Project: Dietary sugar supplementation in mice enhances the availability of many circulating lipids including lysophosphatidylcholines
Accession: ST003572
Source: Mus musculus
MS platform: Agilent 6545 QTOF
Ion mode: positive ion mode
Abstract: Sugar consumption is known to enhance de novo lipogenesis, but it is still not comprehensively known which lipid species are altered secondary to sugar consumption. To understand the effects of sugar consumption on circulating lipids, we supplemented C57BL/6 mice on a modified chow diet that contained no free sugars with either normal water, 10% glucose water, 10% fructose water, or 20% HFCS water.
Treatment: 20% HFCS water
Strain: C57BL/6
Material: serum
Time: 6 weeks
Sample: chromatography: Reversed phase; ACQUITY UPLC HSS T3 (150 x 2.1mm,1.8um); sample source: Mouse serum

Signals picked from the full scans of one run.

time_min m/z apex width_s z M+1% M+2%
8.23 370.4 4.2e2 18 - - -
8.24 496.4 6.0e2 6 - - -
8.25 672.4 3.0e2 4 - - -
8.27 792.8 7.7e2 59 - - -
8.27 733.5 4.1e2 6 - - -
8.27 572.4 3.8e2 25 - - -
8.28 270.3 1.3e3 6 - - -
8.30 748.8 7.9e2 3 - - -
8.30 434.8 3.6e2 9 - - -
8.30 408.4 4.5e2 14 - - -
8.30 678.5 3.4e2 14 - - -
8.30 484.4 3.2e2 8 - - -
8.32 616.5 4.4e2 8 - - -
8.32 610.8 3.5e2 24 - - -
8.33 1012.7 3.6e2 39 - - -
8.33 660.5 3.2e2 6 - - -
8.35 711.5 4.9e2 6 - - -
8.37 1166.7 4.0e2 35 - - -
8.37 712.0 3.9e2 6 - - -
8.37 236.9 3.0e2 6 - - -
8.40 748.8 8.1e2 5 - - -
8.40 452.4 4.8e2 6 - - -
8.40 528.4 3.9e2 19 - - -
8.41 936.6 3.0e2 5 - - -
8.42 690.0 5.9e2 5 - - -
8.43 689.5 7.9e2 7 - - -
8.43 412.9 4.8e2 103 - - -
8.43 660.8 4.2e2 29 - - -
8.44 434.8 3.3e2 3 - - -
8.45 836.7 3.8e2 16 - - -
8.47 484.4 3.3e2 8 - - -
8.48 616.5 3.3e2 8 - - -
8.49 748.8 9.1e2 16 - - -
8.49 667.5 8.2e2 7 - - -
8.51 1188.7 3.0e2 5 - - -
8.52 668.0 7.4e2 6 - - -
8.52 668.5 3.8e2 3 - - -
8.54 283.3 1.6e3 35 - - -
8.55 466.3 4.4e2 4 - - -
8.56 408.4 4.4e2 5 - - -
